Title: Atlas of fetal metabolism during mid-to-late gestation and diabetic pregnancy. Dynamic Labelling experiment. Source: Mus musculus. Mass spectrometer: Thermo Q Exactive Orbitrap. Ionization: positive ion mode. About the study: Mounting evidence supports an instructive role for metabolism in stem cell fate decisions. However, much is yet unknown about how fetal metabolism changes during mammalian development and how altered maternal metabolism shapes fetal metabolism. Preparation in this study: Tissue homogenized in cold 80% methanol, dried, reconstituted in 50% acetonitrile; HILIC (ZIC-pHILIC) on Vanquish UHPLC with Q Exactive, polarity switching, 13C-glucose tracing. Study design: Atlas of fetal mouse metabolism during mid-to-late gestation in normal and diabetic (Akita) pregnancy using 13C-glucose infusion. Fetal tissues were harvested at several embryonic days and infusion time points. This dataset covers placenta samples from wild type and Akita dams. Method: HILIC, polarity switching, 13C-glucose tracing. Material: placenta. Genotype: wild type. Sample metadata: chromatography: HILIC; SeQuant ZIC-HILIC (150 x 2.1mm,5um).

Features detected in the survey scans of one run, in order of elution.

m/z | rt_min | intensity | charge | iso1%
76.040 | 3.79 | 9.0e3 | - | -
218.103 | 3.79 | 8.4e3 | - | -
421.172 | 3.79 | 5.9e3 | - | -
151.075 | 3.79 | 5.3e3 | - | -
185.153 | 3.79 | 4.6e3 | - | -
118.068 | 3.79 | 4.4e3 | - | -
96.079 | 3.79 | 4.1e3 | - | -
228.097 | 3.84 | 5.4e4 | - | -
250.042 | 3.84 | 5.4e4 | - | -
187.107 | 3.84 | 4.6e4 | - | -
107.049 | 3.84 | 3.9e4 | - | -
104.058 | 3.84 | 3.6e4 | - | -
146.117 | 3.84 | 3.5e4 | - | -
159.065 | 3.84 | 3.5e4 | - | -
121.078 | 3.84 | 3.4e4 | - | -
161.092 | 3.84 | 3.3e4 | - | -
197.980 | 3.84 | 3.1e4 | - | -
158.081 | 3.84 | 3.0e4 | - | -
158.107 | 3.84 | 2.8e4 | - | -
218.127 | 3.84 | 2.3e4 | - | -
115.063 | 3.84 | 2.0e4 | - | -
202.071 | 3.84 | 1.9e4 | - | -
209.068 | 3.84 | 1.7e4 | - | -
158.096 | 3.84 | 1.5e4 | - | -
212.074 | 3.84 | 1.4e4 | - | -
144.993 | 3.84 | 1.4e4 | - | -
188.054 | 3.84 | 1.4e4 | - | -
275.074 | 3.84 | 1.4e4 | - | -
119.069 | 3.84 | 1.4e4 | - | -
192.138 | 3.84 | 1.2e4 | - | -
156.077 | 3.84 | 1.1e4 | - | -
219.136 | 3.84 | 1.1e4 | - | -
417.196 | 3.84 | 1.1e4 | - | -
188.091 | 3.84 | 1.0e4 | - | -
152.056 | 3.84 | 1.0e4 | - | -
101.060 | 3.84 | 9.7e3 | - | -
329.004 | 3.84 | 8.1e3 | - | -
235.169 | 3.84 | 8.1e3 | - | -
212.111 | 3.84 | 7.9e3 | - | -
168.065 | 3.84 | 7.9e3 | - | -
616.174 | 3.84 | 7.7e3 | - | -
93.070 | 3.84 | 7.0e3 | - | -
227.139 | 3.84 | 6.6e3 | - | -
258.278 | 3.84 | 6.3e3 | - | -
80.025 | 3.84 | 6.1e3 | - | -
147.080 | 3.84 | 5.9e3 | - | -
118.050 | 3.84 | 5.6e3 | - | -
325.153 | 3.84 | 4.7e3 | - | -
99.092 | 3.84 | 4.4e3 | - | -
241.079 | 3.89 | 4.7e4 | - | -
248.063 | 3.89 | 3.5e4 | - | -
136.048 | 3.89 | 3.4e4 | - | -
158.126 | 3.89 | 3.4e4 | - | -
217.118 | 3.89 | 2.1e4 | - | -
181.052 | 3.89 | 2.0e4 | - | -
192.101 | 3.89 | 1.3e4 | - | -
384.220 | 3.89 | 9.0e3 | - | -
110.071 | 3.89 | 8.8e3 | - | -
234.185 | 3.89 | 6.3e3 | - | -
406.202 | 3.89 | 6.2e3 | - | -
163.041 | 3.89 | 6.2e3 | - | -
206.089 | 3.89 | 6.0e3 | - | -
117.070 | 3.89 | 5.2e3 | - | -
231.141 | 3.89 | 4.8e3 | - | -
215.164 | 3.89 | 4.3e3 | - | -
276.195 | 3.95 | 6.0e4 | - | -
226.082 | 3.95 | 5.7e4 | - | -
159.114 | 3.95 | 5.1e4 | - | -
198.087 | 3.95 | 4.3e4 | - | -
267.133 | 3.95 | 3.1e4 | - | -
113.035 | 3.95 | 2.4e4 | - | -
289.040 | 3.95 | 2.3e4 | - | -
80.948 | 3.95 | 1.3e4 | - | -
173.092 | 3.95 | 1.1e4 | - | -
177.054 | 3.95 | 1.0e4 | - | -
96.089 | 3.95 | 1.0e4 | - | -
186.087 | 3.95 | 8.5e3 | - | -
332.330 | 3.95 | 7.9e3 | - | -
100.040 | 3.95 | 7.8e3 | - | -
290.268 | 3.95 | 6.3e3 | - | -
314.017 | 3.95 | 6.0e3 | - | -
152.070 | 3.95 | 5.5e3 | - | -
112.126 | 3.95 | 5.0e3 | - | -
229.154 | 4.01 | 5.1e4 | - | -
189.073 | 4.01 | 4.7e4 | - | -
255.133 | 4.01 | 3.5e4 | 1 | 14
141.066 | 4.01 | 2.8e4 | - | -
158.128 | 4.01 | 2.3e4 | - | -
320.095 | 4.01 | 2.0e4 | - | -
191.102 | 4.01 | 1.5e4 | - | -
226.904 | 4.01 | 1.3e4 | - | -
311.022 | 4.01 | 1.1e4 | - | -
296.148 | 4.01 | 9.4e3 | - | -
170.092 | 4.01 | 7.4e3 | - | -
230.247 | 4.01 | 7.1e3 | - | -
354.209 | 4.01 | 5.9e3 | - | -
144.927 | 4.06 | 4.3e4 | - | -
144.982 | 4.06 | 4.0e4 | - | -
298.114 | 4.06 | 3.4e4 | - | -
246.133 | 4.06 | 2.0e4 | - | -
315.227 | 4.06 | 1.8e4 | - | -
195.995 | 4.06 | 1.2e4 | - | -
601.332 | 4.06 | 1.1e4 | 1 | 40
226.180 | 4.06 | 9.5e3 | - | -
143.118 | 4.06 | 9.3e3 | - | -
85.076 | 4.06 | 7.7e3 | - | -
462.145 | 4.06 | 7.0e3 | - | -
362.022 | 4.06 | 6.9e3 | - | -
103.956 | 4.06 | 6.4e3 | - | -
137.051 | 4.12 | 7.4e4 | - | -
148.060 | 4.12 | 5.9e4 | - | -
137.040 | 4.12 | 5.5e4 | - | -
162.068 | 4.12 | 4.6e4 | - | -
119.035 | 4.12 | 2.6e4 | - | -
366.209 | 4.12 | 1.2e4 | - | -
188.128 | 4.12 | 1.0e4 | - | -
335.195 | 4.12 | 8.5e3 | - | -
198.112 | 4.12 | 8.1e3 | - | -
295.065 | 4.18 | 7.4e4 | - | -
162.083 | 4.18 | 6.0e4 | - | -
189.087 | 4.18 | 4.5e4 | - | -
171.076 | 4.18 | 3.8e4 | - | -
106.050 | 4.18 | 3.7e4 | - | -
162.082 | 4.18 | 3.6e4 | - | -
192.024 | 4.18 | 2.6e4 | - | -
200.054 | 4.18 | 2.2e4 | - | -
172.060 | 4.18 | 2.1e4 | - | -
120.044 | 4.18 | 2.0e4 | - | -
110.035 | 4.18 | 1.9e4 | - | -
478.320 | 4.18 | 1.9e4 | - | -
246.032 | 4.18 | 1.9e4 | - | -
99.044 | 4.18 | 1.8e4 | - | -
417.126 | 4.18 | 1.8e4 | - | -
227.113 | 4.18 | 1.4e4 | - | -
177.000 | 4.18 | 1.3e4 | - | -
288.143 | 4.18 | 1.2e4 | - | -
269.074 | 4.18 | 1.0e4 | - | -
332.185 | 4.18 | 7.2e3 | - | -
268.140 | 4.23 | 5.9e4 | - | -
136.075 | 4.23 | 5.7e4 | - | -
166.047 | 4.23 | 4.7e4 | - | -
146.060 | 4.23 | 4.3e4 | - | -
163.073 | 4.23 | 3.7e4 | - | -
94.065 | 4.23 | 3.6e4 | - | -
221.092 | 4.23 | 2.8e4 | - | -
282.029 | 4.23 | 1.6e4 | - | -
277.198 | 4.23 | 1.2e4 | - | -
370.115 | 4.23 | 1.2e4 | - | -
216.058 | 4.28 | 5.1e4 | - | -
231.073 | 4.28 | 5.0e4 | - | -
174.112 | 4.28 | 4.7e4 | - | -
300.289 | 4.28 | 4.5e4 | - | -
213.123 | 4.28 | 3.5e4 | - | -
133.099 | 4.28 | 2.8e4 | - | -
147.076 | 4.28 | 1.6e4 | - | -
195.088 | 4.28 | 1.5e4 | - | -
211.068 | 4.28 | 1.1e4 | - | -
445.163 | 4.34 | 3.7e4 | - | -
309.178 | 4.34 | 2.5e4 | - | -
274.016 | 4.34 | 1.8e4 | - | -
256.096 | 4.40 | 6.1e4 | - | -
84.081 | 4.40 | 3.8e4 | - | -
157.061 | 4.40 | 3.2e4 | - | -
178.122 | 4.45 | 6.0e4 | - | -
139.050 | 4.45 | 5.3e4 | - | -
236.072 | 4.45 | 4.7e4 | - | -
405.198 | 4.45 | 4.5e4 | - | -
98.097 | 4.45 | 2.7e4 | - | -
102.055 | 4.50 | 7.3e4 | - | -
130.086 | 4.50 | 6.2e4 | - | -
283.162 | 4.56 | 6.3e4 | - | -
419.314 | 4.91 | 3.9e4 | - | -
274.909 | 5.00 | 6.5e4 | - | -
383.216 | 5.05 | 3.7e4 | - | -
186.112 | 5.11 | 7.6e4 | - | -
239.138 | 5.11 | 7.2e4 | - | -
217.106 | 5.11 | 4.2e4 | - | -
144.982 | 5.11 | 3.9e4 | - | -
213.123 | 5.11 | 1.8e4 | - | -
194.102 | 5.11 | 1.5e4 | - | -
162.112 | 5.17 | 7.4e4 | - | -
186.076 | 5.17 | 4.9e4 | - | -
174.112 | 5.17 | 2.9e4 | - | -
112.116 | 5.17 | 2.7e4 | - | -
139.052 | 5.17 | 2.2e4 | - | -
122.096 | 5.17 | 1.8e4 | - | -
146.980 | 5.17 | 1.7e4 | - | -
126.102 | 5.17 | 1.4e4 | - | -
445.163 | 5.17 | 1.2e4 | - | -
228.123 | 5.17 | 1.1e4 | - | -
243.108 | 5.17 | 1.0e4 | - | -
373.977 | 5.17 | 9.6e3 | - | -
177.024 | 5.17 | 9.0e3 | - | -
215.076 | 5.17 | 7.5e3 | - | -
206.102 | 5.17 | 6.7e3 | - | -
183.101 | 5.17 | 5.7e3 | - | -
155.042 | 5.22 | 6.8e4 | - | -
90.092 | 5.22 | 5.0e4 | - | -
212.105 | 5.22 | 4.4e4 | - | -
260.052 | 5.22 | 3.2e4 | - | -
236.072 | 5.22 | 2.9e4 | - | -
202.042 | 5.22 | 2.8e4 | - | -
109.076 | 5.22 | 2.4e4 | - | -
222.097 | 5.22 | 2.2e4 | - | -
96.081 | 5.22 | 2.2e4 | - | -
183.043 | 5.22 | 1.8e4 | - | -
171.090 | 5.22 | 1.4e4 | - | -
373.137 | 5.22 | 1.4e4 | - | -
111.056 | 5.22 | 1.4e4 | - | -
192.074 | 5.22 | 1.4e4 | - | -
283.164 | 5.22 | 1.2e4 | - | -
260.000 | 5.22 | 1.1e4 | - | -
308.006 | 5.22 | 1.1e4 | - | -
128.107 | 5.22 | 1.1e4 | - | -
125.071 | 5.22 | 1.1e4 | - | -
113.060 | 5.22 | 1.1e4 | - | -
89.060 | 5.22 | 1.0e4 | - | -
212.111 | 5.22 | 1.0e4 | - | -
256.263 | 5.22 | 1.0e4 | - | -
177.075 | 5.22 | 1.0e4 | - | -
268.014 | 5.22 | 9.5e3 | - | -
154.086 | 5.22 | 9.1e3 | - | -
121.101 | 5.22 | 8.6e3 | - | -
219.174 | 5.22 | 8.5e3 | - | -
242.157 | 5.22 | 7.8e3 | - | -
72.083 | 5.22 | 7.1e3 | - | -
153.091 | 5.22 | 7.1e3 | - | -
226.107 | 5.22 | 6.4e3 | - | -
94.065 | 5.22 | 6.2e3 | - | -
80.050 | 5.22 | 5.7e3 | - | -
113.096 | 5.22 | 5.5e3 | - | -
146.027 | 5.22 | 5.4e3 | - | -
107.086 | 5.22 | 5.4e3 | - | -
267.058 | 5.28 | 7.7e4 | - | -
244.092 | 5.28 | 7.5e4 | 1 | 10
233.042 | 5.28 | 3.9e4 | - | -
213.094 | 5.28 | 3.4e4 | - | -
84.912 | 5.28 | 2.8e4 | - | -
203.052 | 5.28 | 2.5e4 | - | -
187.057 | 5.28 | 2.4e4 | - | -
307.043 | 5.28 | 2.2e4 | - | -
190.107 | 5.28 | 2.1e4 | - | -
86.060 | 5.28 | 2.0e4 | - | -
283.032 | 5.28 | 1.9e4 | - | -
194.117 | 5.28 | 1.8e4 | - | -
123.055 | 5.28 | 1.7e4 | - | -
178.024 | 5.28 | 1.6e4 | - | -
500.295 | 5.28 | 1.6e4 | - | -
135.101 | 5.28 | 1.4e4 | - | -
120.065 | 5.28 | 1.4e4 | - | -
150.058 | 5.28 | 1.3e4 | - | -
78.956 | 5.28 | 1.1e4 | - | -
360.154 | 5.28 | 8.5e3 | - | -
159.065 | 5.28 | 8.4e3 | - | -
356.217 | 5.28 | 8.3e3 | - | -
423.181 | 5.28 | 6.6e3 | - | -
127.050 | 5.28 | 5.6e3 | - | -
323.980 | 5.28 | 5.5e3 | - | -
80.025 | 5.28 | 4.0e3 | - | -
212.084 | 5.33 | 4.2e4 | - | -
786.162 | 5.33 | 3.9e4 | 1 | 38
126.066 | 5.33 | 3.4e4 | - | -
204.133 | 5.33 | 3.4e4 | - | -
212.086 | 5.33 | 3.2e4 | - | -
112.108 | 5.33 | 2.8e4 | - | -
180.102 | 5.33 | 2.2e4 | - | -
230.138 | 5.33 | 2.1e4 | - | -
245.076 | 5.33 | 1.9e4 | - | -
258.108 | 5.33 | 1.6e4 | - | -
168.069 | 5.33 | 1.3e4 | - | -
126.022 | 5.33 | 1.3e4 | - | -
112.118 | 5.33 | 1.2e4 | - | -
302.159 | 5.33 | 1.2e4 | - | -
132.065 | 5.33 | 1.0e4 | - | -
272.079 | 5.33 | 9.3e3 | - | -
144.138 | 5.33 | 9.2e3 | - | -
143.106 | 5.33 | 8.3e3 | - | -
139.075 | 5.33 | 7.0e3 | - | -
218.094 | 5.33 | 7.0e3 | - | -
173.117 | 5.33 | 6.5e3 | - | -
206.089 | 5.33 | 5.4e3 | - | -
162.998 | 5.33 | 4.9e3 | - | -
127.087 | 5.33 | 4.2e3 | - | -
146.117 | 5.39 | 3.0e4 | - | -
209.055 | 5.39 | 1.2e4 | - | -
146.925 | 5.39 | 9.7e3 | - | -
160.901 | 5.45 | 3.7e4 | - | -
279.100 | 5.45 | 1.8e4 | - | -
218.987 | 5.45 | 8.8e3 | - | -
117.103 | 5.45 | 6.1e3 | - | -
122.060 | 5.45 | 5.4e3 | - | -
158.117 | 5.51 | 5.9e4 | - | -
276.195 | 5.51 | 5.4e4 | - | -
84.081 | 5.51 | 4.0e4 | - | -
196.096 | 5.51 | 3.9e4 | - | -
290.159 | 5.51 | 3.7e4 | - | -
188.054 | 5.51 | 3.0e4 | - | -
200.121 | 5.51 | 2.9e4 | - | -
273.047 | 5.51 | 2.6e4 | - | -
400.243 | 5.51 | 2.2e4 | - | -
193.133 | 5.51 | 1.8e4 | - | -
244.111 | 5.51 | 1.8e4 | 1 | 27
257.073 | 5.51 | 1.8e4 | - | -
162.076 | 5.51 | 1.6e4 | - | -
160.967 | 5.51 | 1.3e4 | - | -
172.096 | 5.51 | 1.2e4 | - | -
260.196 | 5.51 | 1.1e4 | - | -
195.122 | 5.51 | 1.0e4 | - | -
122.081 | 5.51 | 8.6e3 | - | -
218.102 | 5.51 | 8.1e3 | - | -
290.268 | 5.51 | 7.9e3 | - | -
350.100 | 5.51 | 7.4e3 | - | -
108.081 | 5.51 | 7.3e3 | - | -
445.137 | 5.51 | 7.2e3 | - | -
187.107 | 5.51 | 7.1e3 | - | -
125.082 | 5.51 | 7.0e3 | - | -
124.075 | 5.51 | 7.0e3 | - | -
198.112 | 5.51 | 6.6e3 | - | -
119.086 | 5.51 | 6.6e3 | - | -
169.086 | 5.51 | 6.6e3 | - | -
288.143 | 5.51 | 6.1e3 | - | -
154.134 | 5.51 | 5.8e3 | - | -
175.090 | 5.51 | 4.7e3 | - | -
242.018 | 5.56 | 6.6e4 | - | -
121.065 | 5.56 | 5.8e4 | - | -
198.089 | 5.56 | 3.6e4 | - | -
278.064 | 5.56 | 3.6e4 | - | -
149.026 | 5.56 | 3.5e4 | - | -
288.202 | 5.56 | 3.4e4 | - | -
262.090 | 5.56 | 2.6e4 | - | -
189.073 | 5.56 | 2.6e4 | - | -
91.055 | 5.56 | 2.6e4 | - | -
204.063 | 5.56 | 2.5e4 | - | -
83.061 | 5.56 | 2.0e4 | - | -
198.123 | 5.56 | 2.0e4 | - | -
270.119 | 5.56 | 1.8e4 | - | -
109.065 | 5.56 | 1.7e4 | - | -
137.060 | 5.56 | 1.6e4 | - | -
204.028 | 5.56 | 1.4e4 | - | -
145.105 | 5.56 | 1.3e4 | - | -
179.126 | 5.56 | 1.1e4 | - | -
141.091 | 5.56 | 1.0e4 | - | -
230.121 | 5.56 | 9.7e3 | - | -
240.142 | 5.56 | 9.3e3 | - | -
100.040 | 5.56 | 6.9e3 | - | -
124.039 | 5.56 | 5.5e3 | - | -
209.068 | 5.62 | 4.1e4 | - | -
116.064 | 5.62 | 3.4e4 | - | -
205.100 | 5.62 | 1.9e4 | - | -
155.081 | 5.62 | 1.6e4 | - | -
249.107 | 5.62 | 1.2e4 | - | -
227.078 | 5.62 | 1.1e4 | - | -
181.008 | 5.62 | 1.1e4 | - | -
259.128 | 5.62 | 1.1e4 | - | -
157.097 | 5.62 | 1.0e4 | - | -
213.159 | 5.62 | 7.8e3 | - | -
222.112 | 5.62 | 7.2e3 | - | -
298.273 | 5.62 | 6.2e3 | - | -
192.123 | 5.67 | 7.3e4 | - | -
138.055 | 5.67 | 6.4e4 | - | -
161.092 | 5.67 | 5.0e4 | - | -
116.077 | 5.67 | 3.6e4 | - | -
144.065 | 5.67 | 3.4e4 | - | -
126.091 | 5.67 | 2.8e4 | - | -
247.128 | 5.67 | 2.7e4 | - | -
236.168 | 5.67 | 2.4e4 | - | -
270.957 | 5.67 | 2.2e4 | - | -
292.034 | 5.67 | 1.9e4 | - | -
170.117 | 5.67 | 1.8e4 | - | -
113.109 | 5.67 | 1.7e4 | - | -
120.081 | 5.67 | 1.6e4 | - | -
107.071 | 5.67 | 1.6e4 | - | -
114.066 | 5.67 | 1.4e4 | - | -
192.050 | 5.67 | 1.4e4 | - | -
211.105 | 5.67 | 1.3e4 | - | -
228.053 | 5.67 | 1.1e4 | - | -
96.089 | 5.67 | 1.1e4 | - | -
130.050 | 5.67 | 1.0e4 | - | -
177.054 | 5.67 | 9.6e3 | - | -
116.106 | 5.67 | 9.1e3 | - | -
127.112 | 5.67 | 9.0e3 | - | -
234.184 | 5.67 | 8.6e3 | - | -
420.317 | 5.67 | 8.4e3 | - | -
184.133 | 5.67 | 7.7e3 | - | -
206.129 | 5.67 | 6.8e3 | - | -
258.278 | 5.67 | 6.7e3 | - | -
102.128 | 5.67 | 6.5e3 | - | -
245.149 | 5.67 | 6.3e3 | - | -
229.118 | 5.73 | 5.9e4 | - | -
147.022 | 5.73 | 5.2e4 | - | -
80.948 | 5.73 | 4.3e4 | - | -
95.061 | 5.73 | 4.1e4 | - | -
224.112 | 5.73 | 3.6e4 | - | -
212.103 | 5.73 | 3.4e4 | - | -
130.159 | 5.73 | 2.8e4 | - | -
215.139 | 5.73 | 2.6e4 | - | -
160.034 | 5.73 | 2.4e4 | - | -
82.945 | 5.73 | 2.2e4 | - | -
258.133 | 5.73 | 2.0e4 | - | -
156.102 | 5.73 | 1.8e4 | - | -
